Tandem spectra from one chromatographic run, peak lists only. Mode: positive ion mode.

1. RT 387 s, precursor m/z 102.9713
mz = [100.0329, 79.0176]
intensity = [100, 46]

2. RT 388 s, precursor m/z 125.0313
mz = [107.9477, 125.0312]
intensity = [100, 92]

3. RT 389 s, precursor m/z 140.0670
mz = [84.9640, 140.0693]
intensity = [100, 97]

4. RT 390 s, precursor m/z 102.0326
mz = [88.0227, 88.0386, 78.9045, 79.0140, 91.0199]
intensity = [100, 55, 45, 37, 15]

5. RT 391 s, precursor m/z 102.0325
mz = [97.0251, 88.0211, 97.0687]
intensity = [100, 70, 11]

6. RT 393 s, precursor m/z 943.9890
mz = [943.9946, 302.3586, 379.1870, 593.7919, 612.7607, 675.6667, 816.9022, 370.9329, 615.7021, 422.8621, 398.8013, 158.9628, 424.8962, 942.2313, 151.0484, 659.9572, 328.9120, 738.7631, 727.1274, 763.2339, 336.8222, 672.6214]
intensity = [100, 36, 27, 23, 23, 21, 21, 20, 20, 20, 19, 19, 18, 18, 18, 18, 17, 17, 17, 17, 15, 15]

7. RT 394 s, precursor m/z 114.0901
mz = [114.0914, 103.3182]
intensity = [100, 6]

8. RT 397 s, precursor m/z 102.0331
mz = [88.0226, 97.0286, 84.9622, 90.9005]
intensity = [100, 51, 42, 15]

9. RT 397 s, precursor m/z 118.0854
mz = [118.0858, 107.5165]
intensity = [100, 14]

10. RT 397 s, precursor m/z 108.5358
mz = [98.5104, 105.0164, 96.0100, 98.0151, 97.5158]
intensity = [100, 42, 36, 33, 26]

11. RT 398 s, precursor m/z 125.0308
mz = [84.0520, 89.9628, 125.0312]
intensity = [100, 84, 70]

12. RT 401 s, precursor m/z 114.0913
mz = [114.0892, 102.5939, 94.0411]
intensity = [100, 26, 20]

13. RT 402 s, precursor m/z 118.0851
mz = [118.0866, 118.1054]
intensity = [100, 43]

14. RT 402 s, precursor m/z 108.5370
mz = [98.5112, 98.5274, 87.0027, 76.6290]
intensity = [100, 43, 19, 17]

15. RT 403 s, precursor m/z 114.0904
mz = [114.0907, 111.0388]
intensity = [100, 48]

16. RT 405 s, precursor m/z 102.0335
mz = [88.0256, 79.0158, 97.0262]
intensity = [100, 91, 78]

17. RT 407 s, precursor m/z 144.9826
mz = [121.9636, 144.9828, 123.8195, 131.9636]
intensity = [100, 59, 15, 9]

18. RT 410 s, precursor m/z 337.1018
mz = [337.0999, 151.1044, 152.0957, 132.9931, 145.8386, 158.9602, 101.0594, 321.2914, 296.3325, 310.8691, 321.2308, 229.9723, 297.0653, 335.1202, 109.1033]
intensity = [100, 36, 32, 30, 24, 22, 21, 21, 20, 19, 18, 15, 15, 15, 12]

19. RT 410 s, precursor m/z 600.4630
mz = [600.4604, 583.4431, 133.0815, 330.9446, 117.0892, 169.1904, 311.1952, 301.2705, 396.1890, 584.4644, 89.0637, 598.1689, 532.7664, 592.7358, 257.2543, 213.2199, 450.7999, 177.1187, 598.4655, 274.8851, 347.8264, 584.4260]
intensity = [100, 60, 41, 28, 27, 27, 23, 23, 23, 23, 23, 23, 22, 22, 21, 21, 21, 20, 20, 18, 17, 17]

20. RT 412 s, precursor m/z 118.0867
mz = [118.0870, 118.1543, 117.9858, 117.8779]
intensity = [100, 13, 13, 5]

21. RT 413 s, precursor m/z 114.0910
mz = [114.0917, 113.1097]
intensity = [100, 40]

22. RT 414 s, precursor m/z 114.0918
mz = [114.0935, 110.6600]
intensity = [100, 36]

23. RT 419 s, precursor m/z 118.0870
mz = [118.0843, 100.8039, 88.3019, 100.0330, 88.7827, 107.5042, 101.0555]
intensity = [100, 26, 22, 19, 19, 17, 15]

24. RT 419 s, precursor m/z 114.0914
mz = [114.0889, 94.5432, 111.9962]
intensity = [100, 15, 6]

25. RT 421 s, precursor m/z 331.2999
mz = [149.0603, 237.2127, 331.3019, 175.1059, 194.9358, 262.9320, 87.9753, 212.1938, 222.9871, 121.0633, 251.1781, 291.0285, 281.1800, 149.0880]
intensity = [100, 60, 51, 47, 41, 39, 38, 38, 37, 34, 32, 29, 28, 16]

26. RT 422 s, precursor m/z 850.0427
mz = [807.9988, 245.9597, 358.2364, 801.6615, 594.6497, 710.6417, 665.7049, 675.4240, 850.0305, 578.8795, 366.3260, 790.8351, 225.0580, 402.8290, 524.0571, 805.8829, 287.9911, 740.0064, 388.9932, 392.7899, 809.0236, 450.9439]
intensity = [100, 66, 56, 54, 53, 53, 51, 51, 51, 48, 47, 47, 46, 46, 46, 45, 44, 42, 40, 40, 40, 39]

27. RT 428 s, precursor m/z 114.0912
mz = [114.0912, 102.5115]
intensity = [100, 39]

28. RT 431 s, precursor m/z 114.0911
mz = [114.0899, 113.9612]
intensity = [100, 29]

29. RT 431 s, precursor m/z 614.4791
mz = [614.4753, 597.4591, 315.0086, 415.2523, 419.8303, 111.0556, 216.9197, 89.0573, 113.1308, 377.3120, 390.7988, 244.9724, 321.1136, 524.8492, 133.0832, 557.7439, 158.9654, 177.1115, 125.1348, 127.1442, 551.7087, 598.4586]
intensity = [100, 67, 38, 36, 31, 29, 29, 27, 27, 26, 26, 25, 25, 23, 22, 22, 22, 22, 20, 20, 19, 19]

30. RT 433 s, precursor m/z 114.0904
mz = [114.0908, 87.7721]
intensity = [100, 79]

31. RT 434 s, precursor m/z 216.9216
mz = [80.9483, 158.9552]
intensity = [100, 21]

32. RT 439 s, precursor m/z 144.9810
mz = [121.9634, 131.9636, 127.9615, 120.9781]
intensity = [100, 42, 30, 23]

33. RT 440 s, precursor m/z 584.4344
mz = [584.4367, 133.0833, 320.9033, 162.0859, 177.1073, 391.9746, 147.0077, 419.8056, 496.8902, 537.4388, 188.8964, 444.8558, 242.8425, 450.8255, 515.1751, 539.7780, 421.9100, 390.8694, 480.9564, 567.4427, 198.8604, 381.7849]
intensity = [100, 49, 45, 45, 34, 33, 32, 29, 27, 24, 23, 23, 21, 21, 21, 20, 19, 19, 19, 18, 16, 15]

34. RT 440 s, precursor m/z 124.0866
mz = [124.0873, 80.0138]
intensity = [100, 22]

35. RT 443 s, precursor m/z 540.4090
mz = [540.4058, 495.3813, 481.5758, 177.1097, 84.1159, 89.0616, 85.1015, 186.1253, 428.7651, 125.0258, 362.3001, 221.1770, 99.1203, 493.8639, 216.9343, 484.7482, 262.8804, 327.2053, 120.9889, 507.5018, 117.0850, 250.9135]
intensity = [100, 30, 26, 25, 24, 23, 23, 23, 23, 21, 21, 20, 20, 20, 19, 19, 19, 19, 18, 18, 17, 17]

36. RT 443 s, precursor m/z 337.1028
mz = [337.1042, 175.1138, 321.3095, 245.1404, 202.1285, 132.9840, 319.1679, 140.0727, 149.0661, 193.2187, 242.8488, 319.2816]
intensity = [100, 37, 36, 36, 35, 29, 29, 26, 25, 24, 23, 7]

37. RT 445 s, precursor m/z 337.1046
mz = [337.1052, 136.0759, 293.8704, 301.8299, 335.1932, 215.1460, 187.0185, 319.2246, 203.0084, 276.9424, 319.8181]
intensity = [100, 39, 33, 30, 29, 28, 25, 21, 17, 4, 4]

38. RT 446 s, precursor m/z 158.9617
mz = [90.9784, 125.0881, 141.9565]
intensity = [100, 17, 9]

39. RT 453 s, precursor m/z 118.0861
mz = [118.0847, 118.1673]
intensity = [100, 13]

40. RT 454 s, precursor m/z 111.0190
mz = [109.0182, 97.0079, 93.0836, 107.0141]
intensity = [100, 84, 55, 36]

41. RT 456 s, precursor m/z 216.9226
mz = [102.0613, 138.0941, 216.9192, 133.9281, 182.0876, 148.9353]
intensity = [100, 68, 66, 56, 56, 55]

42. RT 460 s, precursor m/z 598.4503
mz = [598.4490, 271.2597, 266.8759, 114.8968, 350.1512, 582.4449, 133.0825, 532.7802, 183.2156, 177.1266, 358.0028, 315.2836, 252.8821, 467.7725, 491.0622, 346.8150, 302.8218, 399.1941, 509.7611, 371.2274, 205.1069, 547.7137]
intensity = [100, 33, 28, 27, 25, 25, 24, 24, 23, 23, 19, 18, 16, 16, 16, 15, 14, 14, 14, 14, 13, 13]

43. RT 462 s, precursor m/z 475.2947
mz = [419.2312, 251.0456, 363.1711, 307.1060, 420.2433, 381.1898, 475.2915, 298.8224, 308.1205, 428.7321, 154.0043, 305.0470, 316.7964, 240.9071, 364.1773, 147.1187, 359.8410, 251.2947, 251.1812, 252.1715, 420.7838, 363.2240]
intensity = [100, 88, 54, 53, 50, 43, 40, 39, 36, 34, 33, 27, 26, 23, 21, 19, 17, 17, 14, 14, 14, 12]

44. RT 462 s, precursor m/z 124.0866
mz = [124.0845, 84.0521]
intensity = [100, 42]

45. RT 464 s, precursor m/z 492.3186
mz = [363.1690, 251.0418, 475.2968, 297.8645, 364.3806, 175.0297, 184.8861, 419.2330, 232.0756, 471.3096, 222.9070, 455.2559, 252.0643, 409.7935, 490.2877, 310.8297, 307.1085, 309.1999, 201.1265, 364.1671, 242.8582, 291.8295]
intensity = [100, 83, 77, 54, 52, 50, 50, 49, 48, 47, 46, 44, 43, 43, 42, 40, 39, 39, 38, 34, 33, 32]

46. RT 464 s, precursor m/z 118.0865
mz = [118.0860, 113.4737]
intensity = [100, 13]

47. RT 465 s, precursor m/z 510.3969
mz = [510.3998, 177.1085, 221.1360, 289.9109, 90.0573, 395.8222, 83.0873, 465.3680, 477.8235, 133.0844, 241.1607, 372.9578, 226.9412, 90.9765, 238.8447, 258.0076, 280.8172, 175.1694, 508.0672, 395.2371, 327.2094, 238.9062]
intensity = [100, 86, 50, 49, 47, 47, 46, 43, 42, 42, 42, 42, 39, 38, 38, 38, 38, 38, 38, 37, 35, 34]

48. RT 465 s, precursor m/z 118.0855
mz = [118.0858, 102.0573]
intensity = [100, 25]

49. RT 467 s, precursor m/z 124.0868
mz = [124.0847, 107.0563]
intensity = [100, 33]

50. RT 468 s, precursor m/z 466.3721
mz = [421.3541, 222.1421, 422.3554, 239.7332, 82.9868, 229.9516, 239.1500, 241.1666, 117.0550, 316.2909, 184.8962, 449.3457, 188.0315, 275.1592, 418.6990, 146.0646, 449.3904, 303.1718, 177.1031, 463.7618, 331.0139, 275.8753]
intensity = [100, 57, 54, 53, 48, 46, 45, 43, 37, 36, 35, 35, 34, 34, 30, 22, 21, 20, 19, 19, 17, 13]

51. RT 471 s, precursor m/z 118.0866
mz = [118.0872, 118.0529]
intensity = [100, 16]

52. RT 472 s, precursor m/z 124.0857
mz = [124.0857, 88.5787]
intensity = [100, 44]

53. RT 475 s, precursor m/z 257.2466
mz = [163.1432, 103.0786, 99.1185, 109.1058, 241.2068, 111.0829, 111.1165, 169.1441, 251.9130, 210.9939, 242.1463]
intensity = [100, 97, 79, 77, 77, 74, 71, 71, 64, 45, 30]

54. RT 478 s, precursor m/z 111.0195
mz = [108.5173]
intensity = [100]

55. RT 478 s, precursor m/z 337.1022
mz = [337.1048, 231.2826, 80.9572, 247.8149, 335.2585, 268.2611, 319.1073, 267.1909, 335.1129, 161.0145, 300.2879, 333.3648, 221.0201]
intensity = [100, 35, 29, 26, 24, 22, 19, 18, 18, 17, 17, 15, 3]

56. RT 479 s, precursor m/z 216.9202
mz = [80.9465, 147.1161, 90.9800, 199.0818, 150.9261, 155.0569]
intensity = [100, 50, 48, 43, 30, 5]

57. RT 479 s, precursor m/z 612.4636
mz = [612.4655, 133.0875, 409.8136, 316.9663, 596.4254, 205.1156, 158.9754, 176.1387, 359.8034, 134.0890, 371.2317, 355.7912, 403.2003, 312.1747, 238.8597, 335.8197, 350.7955, 368.1051, 610.1065, 529.6651]
intensity = [100, 40, 36, 35, 35, 32, 30, 28, 28, 25, 24, 23, 23, 23, 19, 18, 18, 18, 15, 10]

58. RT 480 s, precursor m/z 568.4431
mz = [568.4420, 133.9648, 242.8489, 431.8209, 89.0582, 177.1083, 327.2018, 147.0102, 430.9208, 158.9629, 536.9830, 546.5983, 537.4991, 226.9498, 346.8635, 364.8247, 328.8977, 338.1224, 343.7642, 184.9123, 282.8894, 260.8891]
intensity = [100, 30, 30, 27, 25, 24, 24, 23, 23, 22, 22, 22, 21, 21, 19, 18, 16, 16, 16, 15, 14, 12]

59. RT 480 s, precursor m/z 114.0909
mz = [114.0916, 100.0071, 111.5107, 104.0105, 88.2813]
intensity = [100, 44, 37, 31, 3]

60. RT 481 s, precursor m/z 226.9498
mz = [90.9773, 166.8610, 155.9743, 158.9603, 181.9693, 212.1357]
intensity = [100, 40, 34, 30, 22, 13]

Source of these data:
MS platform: maXis
Run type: blank
Method: C18 positive ESI, maXis Q-TOF
Project: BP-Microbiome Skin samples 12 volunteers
